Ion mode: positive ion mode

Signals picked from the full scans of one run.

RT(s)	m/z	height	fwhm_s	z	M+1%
922	1021.554	7.7e1	9	-	-
922	880.583	7.0e1	7	-	-
922	718.426	6.9e1	5	-	-
922	692.424	6.8e1	8	-	-
922	1007.592	6.1e1	3	-	-
922	902.440	6.0e1	5	-	-
922	748.478	5.1e1	3	-	-
922	806.963	5.0e1	6	-	-
922	391.289	4.3e1	3	-	-
922	565.419	3.9e1	16	-	-
923	834.493	1.4e2	6	-	-
923	381.261	1.1e2	6	-	-
923	475.310	8.2e1	6	-	-
923	835.474	6.8e1	5	-	-
923	822.969	6.5e1	4	-	-
923	880.570	6.1e1	8	-	-
923	847.470	5.0e1	5	-	-
923	557.379	4.8e1	12	-	-
923	850.436	3.5e1	6	-	-
923	746.487	1.4e2	5	-	-
923	704.421	1.1e2	7	-	-
923	836.553	1.0e2	6	-	-
923	639.288	8.4e1	4	-	-
923	877.573	7.8e1	6	-	-
923	547.369	7.3e1	8	-	-
923	616.443	6.4e1	2	-	-
923	383.155	5.5e1	3	-	-
923	643.456	5.2e1	9	-	-
923	867.531	4.7e1	5	-	-
923	619.360	4.5e1	5	-	-
923	461.322	3.4e1	6	-	-
924	704.429	1.3e2	6	-	-
924	739.433	9.6e1	8	-	-
924	705.422	9.5e1	9	-	-
924	899.421	9.2e1	7	-	-
924	697.385	8.4e1	8	-	-
924	707.464	8.1e1	7	-	-
924	842.428	7.7e1	3	-	-
924	426.211	7.0e1	6	2	54
924	391.283	4.1e1	5	-	-
